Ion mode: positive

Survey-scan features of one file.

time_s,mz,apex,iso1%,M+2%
970,182.962,2.2e1,-,-
970,773.627,1.6e1,-,-
971,605.529,6.0e1,-,-
971,250.170,6.0e1,-,-
971,672.578,4.6e1,-,-
971,567.526,4.3e1,-,-
971,240.224,2.7e1,-,-
971,229.136,2.5e1,-,-
971,514.491,2.2e1,-,-
971,600.362,1.6e1,-,-
971,597.448,1.6e1,-,-
971,590.517,6.9e1,-,-
971,633.558,4.9e1,-,-
971,532.446,2.7e1,-,-
971,243.873,2.2e1,-,-
972,664.608,5.0e1,-,-
972,645.555,4.0e1,-,-
972,698.594,3.3e1,-,-
972,182.957,2.2e1,-,-
972,609.565,5.1e1,-,-
972,647.568,4.2e1,-,-
972,597.566,3.2e1,-,-
972,485.325,2.0e1,-,-
972,757.497,1.8e1,-,-
973,551.493,4.3e1,-,-
973,690.612,4.3e1,-,-
973,688.596,3.9e1,-,-
973,441.280,3.8e1,-,-
973,691.617,3.4e1,-,-
973,555.522,3.4e1,-,-
973,657.545,3.0e1,-,-
973,584.563,2.9e1,-,-
973,646.577,5.5e1,-,-
973,631.538,4.4e1,-,-
973,712.602,3.0e1,-,-
973,223.980,2.0e1,-,-
973,531.432,1.6e1,-,-
974,646.563,6.5e1,-,-
974,624.593,5.8e1,-,-
974,756.493,3.9e1,-,-
974,670.571,3.6e1,-,-
974,549.461,3.0e1,-,-
974,699.569,2.2e1,-,-
974,604.528,8.3e1,-,-
974,616.530,5.7e1,-,-
974,579.516,4.8e1,-,-
974,534.467,3.7e1,-,-
974,556.537,3.1e1,-,-
974,509.451,2.5e1,-,-
974,561.463,2.2e1,-,-
974,158.959,2.1e1,-,-
975,636.581,7.3e1,-,-
975,616.541,5.8e1,-,-
975,524.477,5.0e1,-,-
975,143.964,3.6e1,-,-
975,599.495,2.8e1,-,-
975,627.521,2.7e1,-,-
975,427.273,2.4e1,-,-
975,111.520,2.3e1,-,-
975,102.095,1.8e1,-,-
975,635.561,4.6e1,-,-
975,595.558,4.5e1,-,-
975,574.480,4.5e1,-,-
975,570.539,3.8e1,-,-
975,496.450,3.2e1,-,-
975,569.534,3.2e1,-,-
975,714.609,3.0e1,-,-
975,419.285,2.0e1,-,-
976,618.537,7.3e1,-,-
976,662.596,5.8e1,-,-
976,560.469,4.5e1,-,-
976,618.546,8.0e1,-,-
976,144.983,6.8e1,-,-
976,674.599,5.9e1,-,-
976,526.489,5.3e1,-,-
976,520.444,3.6e1,-,-
976,139.988,3.5e1,-,-
976,549.477,3.4e1,-,-
976,612.486,3.2e1,-,-
976,691.632,2.8e1,-,-
976,528.515,2.2e1,-,-
977,141.982,2.2e1,-,-
977,747.676,1.8e1,-,-
977,648.580,7.1e1,64,-
977,688.602,5.0e1,-,-
977,226.944,3.4e1,-,-
977,215.124,3.4e1,-,-
977,615.516,2.6e1,-,-
977,669.542,2.5e1,-,-
977,521.452,2.1e1,-,-
978,595.547,5.6e1,-,-
978,552.508,7.9e1,49,-
978,608.561,7.5e1,-,-
978,652.613,5.8e1,-,-
978,540.503,4.9e1,-,-
978,628.512,4.5e1,-,-
978,539.483,2.6e1,-,-
978,728.633,2.4e1,-,-
978,554.384,2.4e1,-,-
979,604.538,8.2e1,-,-
979,732.663,3.5e1,-,-
979,338.326,3.3e1,-,-
979,622.563,7.3e1,-,-
979,568.526,7.0e1,-,-
979,609.556,4.9e1,-,-
979,666.619,4.5e1,-,-
979,588.505,4.3e1,-,-
980,666.632,4.3e1,-,-
980,639.592,3.2e1,-,-
980,441.273,3.1e1,-,-
980,598.475,2.9e1,-,-
980,103.961,2.8e1,-,-
980,748.695,1.8e1,-,-
980,680.619,5.5e1,-,-
980,690.625,5.3e1,-,-
980,565.504,4.7e1,-,-
980,628.520,4.6e1,-,-
980,702.612,3.7e1,-,-
980,645.555,3.7e1,-,-
980,471.282,2.3e1,-,-
980,250.164,1.6e1,-,-
980,721.514,1.5e1,-,-
981,662.594,6.8e1,-,-
981,675.599,3.3e1,-,-
981,535.445,2.6e1,-,-
981,671.567,2.4e1,-,-
981,630.546,6.6e1,-,-
981,562.482,6.0e1,-,-
981,686.596,3.5e1,-,-
981,711.585,3.3e1,-,-
981,498.457,3.1e1,-,-
981,427.262,1.8e1,-,-
981,737.677,1.8e1,-,-
982,592.524,8.5e1,-,-
982,622.572,8.1e1,-,-
982,582.547,7.4e1,56,-
982,554.518,6.8e1,-,-
982,548.468,4.9e1,-,-
982,549.468,3.5e1,-,-
982,485.312,1.8e1,-,-
982,568.537,7.5e1,40,47
982,644.553,5.8e1,-,-
982,611.142,5.2e1,-,-
982,522.467,3.7e1,-,-
982,643.537,3.5e1,-,-
982,546.452,3.4e1,-,-
982,532.454,2.8e1,-,-
982,715.137,1.7e1,-,-
982,419.296,1.6e1,-,-
983,593.534,5.3e1,-,-
983,647.571,4.3e1,-,-
983,625.593,3.3e1,-,-
983,731.654,2.7e1,-,-
983,518.442,1.8e1,-,-
983,596.557,6.7e1,-,-
983,660.584,6.4e1,-,-
983,607.540,5.6e1,-,-
983,658.571,5.6e1,-,-
983,678.619,4.9e1,-,-
983,111.522,1.5e1,-,-
983,726.634,1.5e1,-,-
984,144.982,7.4e1,-,-
984,604.526,7.2e1,-,-
984,524.481,5.2e1,-,-
984,581.542,5.1e1,-,-
984,623.572,4.5e1,-,-
984,635.578,4.4e1,-,-
984,567.526,4.3e1,-,-
984,539.486,3.9e1,-,-
984,273.153,3.6e1,-,-
984,146.981,3.5e1,-,-
984,441.281,3.1e1,-,-
984,525.475,2.6e1,-,-
984,736.600,1.7e1,-,-
984,695.548,1.6e1,-,-
984,621.548,5.0e1,-,-
984,692.620,4.6e1,-,-
984,526.489,4.6e1,-,-
984,553.502,4.2e1,-,-
984,589.510,3.6e1,-,-
984,640.526,3.3e1,-,-
984,558.449,2.1e1,-,-
985,630.537,5.0e1,-,-
985,540.505,4.8e1,-,-
985,577.500,4.3e1,-,-
985,184.985,2.6e1,-,-
985,100.510,2.4e1,-,-
985,694.562,2.4e1,-,-
985,523.471,2.2e1,-,-
985,482.424,1.9e1,-,-
985,638.163,1.9e1,-,-
985,612.132,6.1e1,-,-
985,616.519,5.8e1,-,-
985,626.564,5.6e1,-,-
985,579.511,5.0e1,-,-
985,635.573,4.8e1,-,-
985,674.594,4.8e1,68,-
985,534.462,3.9e1,-,-
985,301.133,1.8e1,-,-
986,611.135,8.2e1,-,-
